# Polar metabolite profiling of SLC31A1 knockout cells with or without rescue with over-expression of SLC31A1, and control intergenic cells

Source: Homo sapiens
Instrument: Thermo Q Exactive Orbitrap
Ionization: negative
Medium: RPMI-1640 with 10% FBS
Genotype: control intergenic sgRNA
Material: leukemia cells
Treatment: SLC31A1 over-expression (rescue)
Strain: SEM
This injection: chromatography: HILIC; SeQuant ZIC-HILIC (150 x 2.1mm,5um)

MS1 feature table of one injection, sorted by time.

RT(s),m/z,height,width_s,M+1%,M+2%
446,261.980,4.4e5,3,-,-
446,395.007,4.3e5,5,-,-
446,154.996,4.3e5,6,-,-
446,494.890,4.1e5,4,-,-
446,379.007,4.0e5,3,-,-
446,379.123,3.6e5,24,-,-
446,260.981,3.5e5,3,-,-
446,230.990,3.4e5,4,-,-
446,87.883,3.4e5,8,-,-
446,394.753,3.3e5,5,-,-
446,196.979,3.3e5,8,-,-
446,277.995,3.1e5,8,-,-
446,171.988,3.0e5,19,-,-
446,231.990,2.9e5,4,-,-
448,139.999,5.7e5,14,-,-
448,505.067,4.3e5,8,-,-
448,321.063,2.7e5,16,-,-
449,80.965,1.5e6,35,-,-
449,100.004,9.0e5,29,-,-
449,366.970,8.0e5,81,-,-
449,148.994,7.6e5,22,-,-
449,305.052,6.8e5,9,19,-
449,215.020,5.5e5,26,-,-
449,161.036,5.4e5,72,-,-
449,231.051,4.3e5,14,-,-
449,199.991,4.2e5,88,-,-
449,197.977,3.7e5,21,-,-
449,229.959,3.5e5,11,-,-
449,173.009,2.9e5,13,-,-
449,294.179,2.7e5,41,-,-
451,331.012,1.6e6,4,-,-
451,138.020,3.4e6,8,-,-
451,237.124,6.4e5,86,-,-
451,402.025,3.9e5,12,-,-
451,197.979,3.6e5,8,-,-
453,111.020,1.1e6,14,-,-
453,299.966,3.0e5,13,-,-
453,260.058,2.7e5,11,-,-
454,275.041,2.0e6,10,-,-
454,151.061,1.9e6,16,-,-
454,163.025,1.4e6,27,-,-
454,277.943,7.6e5,23,10,13
454,531.969,5.0e5,11,34,50
454,627.946,4.8e5,23,-,-
454,348.993,4.0e5,10,-,-
454,784.150,3.8e5,14,-,-
454,198.954,3.4e5,25,-,-
456,265.074,1.9e6,6,10,-
456,203.037,1.2e6,29,-,-
456,221.047,9.4e5,6,-,-
456,264.077,5.0e5,6,-,-
456,98.025,3.8e5,83,-,-
456,344.986,3.4e5,10,-,-
456,285.054,3.3e5,7,23,-
456,250.046,2.6e5,8,-,-
457,460.961,3.4e5,30,-,-
457,277.037,2.2e6,13,-,-
457,189.090,4.5e5,14,-,-
457,202.040,4.1e5,10,-,-
457,202.048,4.0e5,11,-,-
457,231.032,3.4e5,5,-,-
457,204.087,3.3e5,10,-,-
459,233.047,6.6e5,20,-,-
459,183.041,4.5e5,16,-,-
459,218.023,3.6e5,6,-,-
459,278.999,3.1e5,19,-,-
460,337.059,5.6e5,16,-,-
461,362.993,3.6e6,3,22,-
461,229.986,2.4e6,4,-,-
461,189.021,2.2e6,8,-,-
461,274.025,1.0e6,3,-,-
461,305.032,9.0e5,3,-,-
461,247.026,7.2e5,4,-,-
461,758.966,6.5e5,5,-,-
461,214.016,6.4e5,19,-,-
461,274.000,6.1e5,4,-,-
461,276.041,5.8e5,10,-,-
461,188.025,5.3e5,10,-,-
461,228.012,5.2e5,3,-,-
461,273.976,5.2e5,3,-,-
461,321.985,4.1e5,3,-,-
461,145.012,3.7e5,13,-,-
461,261.980,3.7e5,4,-,-
461,303.975,3.6e5,3,-,-
461,269.039,3.4e5,3,-,-
461,277.995,3.2e5,6,-,-
462,275.979,3.3e5,12,-,-
462,105.015,1.5e6,10,-,-
462,166.054,1.0e6,78,-,-
462,96.977,8.9e5,41,-,-
462,330.980,7.8e5,20,-,-
462,223.046,3.8e5,24,-,-
462,296.013,3.7e5,19,5,37
462,287.923,3.4e5,58,-,-
462,101.005,3.3e5,8,-,-
462,105.047,3.1e5,10,-,-
462,283.264,3.1e5,21,-,-
462,169.062,2.9e5,13,-,-
462,127.001,2.6e5,14,-,-
464,107.024,1.8e6,16,-,-
464,187.072,1.7e6,18,-,-
464,131.016,1.3e6,21,-,-
464,219.046,5.6e5,6,-,-
464,341.019,4.2e5,11,6,-
464,218.945,3.3e5,14,-,-
465,221.036,3.6e6,15,-,-
465,138.020,3.1e6,13,-,-
465,76.970,2.5e6,29,-,-
465,274.038,1.1e6,19,-,-
465,459.906,8.0e5,60,-,-
465,301.085,5.4e5,12,-,-
465,105.026,3.3e5,8,-,-
465,130.019,3.3e5,18,-,-
465,209.993,2.9e5,14,-,-
467,273.041,3.3e5,16,-,-
467,287.964,2.9e5,19,-,-
469,286.970,2.1e6,23,-,-
469,153.990,2.8e5,13,-,-
470,320.043,4.0e5,21,-,-
470,297.009,1.4e6,21,-,-
470,207.997,9.5e5,24,-,-
470,285.974,6.2e5,23,-,-
470,318.064,3.3e5,16,-,-
472,304.981,1.5e6,24,13,-
472,307.048,1.0e6,22,-,-
472,306.064,8.0e5,11,16,-
472,148.994,5.6e5,10,-,-
472,303.052,4.7e5,14,-,-
472,578.931,4.1e5,16,-,-
472,305.052,2.7e5,20,-,-
473,112.999,3.4e5,81,-,-
473,306.052,2.9e5,22,-,-
473,408.956,2.7e5,18,-,-
473,364.948,2.6e5,14,-,-
475,80.965,1.6e6,48,-,-
475,95.980,1.4e6,78,-,-
475,304.048,1.3e6,14,-,-
475,303.985,3.8e5,22,-,-
475,206.031,3.0e5,22,-,-
475,403.061,3.0e5,21,-,-
475,518.949,3.0e5,12,26,-
476,683.937,3.2e5,11,29,15
477,293.069,2.5e6,11,13,-
477,233.030,5.9e5,24,-,-
477,134.047,5.3e5,70,-,-
477,251.041,5.1e5,19,-,-
477,292.072,4.4e5,11,-,-
477,151.996,3.4e5,30,-,-
477,182.995,2.8e5,26,-,-
478,258.985,1.9e6,3,-,-
478,229.986,1.7e6,3,-,-
478,626.953,1.4e6,21,-,-
478,426.955,1.0e6,24,18,-
478,758.966,5.8e5,8,-,-
478,398.956,4.5e5,8,-,-
478,87.885,4.4e5,18,-,-
478,395.008,4.1e5,5,-,-
478,494.890,3.3e5,3,-,-
478,275.980,3.1e5,4,-,-
478,87.884,3.0e5,22,-,-
478,394.756,2.6e5,16,-,-
480,138.002,1.1e6,81,14,-
480,460.961,7.2e5,30,27,-
480,162.041,5.3e5,40,-,-
480,217.035,4.1e5,18,-,-
480,253.093,4.0e5,15,-,-
480,126.020,2.6e5,34,-,-
481,248.046,1.1e6,13,-,-
481,277.943,9.0e5,27,11,13
481,247.027,8.8e5,16,-,-
481,627.945,7.2e5,22,31,-
481,394.944,1.5e6,20,-,-
481,100.986,7.7e5,85,-,-
481,196.028,6.6e5,27,-,-
481,248.013,3.4e5,16,-,-
481,153.992,3.4e5,10,-,-
481,269.039,3.4e5,3,-,-
481,334.991,3.1e5,9,-,-
481,394.923,2.8e5,22,-,-
481,153.990,2.8e5,24,-,-
481,331.011,2.6e5,4,-,-
483,106.996,3.1e6,53,9,-
483,76.970,2.3e6,13,-,-
483,808.120,6.2e5,19,30,-
483,139.015,3.3e5,70,-,-
483,186.041,3.1e5,19,-,-
483,135.945,2.8e5,40,-,-
483,197.996,2.8e5,21,-,-
483,173.093,2.6e5,21,-,-
484,316.981,5.8e5,10,24,-
485,88.004,2.0e6,13,-,-
485,323.079,1.1e6,10,13,-
485,239.004,9.2e5,11,-,-
485,403.556,7.4e5,13,39,-
485,185.987,5.2e5,80,-,-
485,197.977,3.3e5,16,-,-
486,460.901,2.0e6,61,-,-
486,287.052,1.9e6,22,-,-
486,192.051,1.3e6,27,-,-
486,183.013,4.5e5,81,-,-
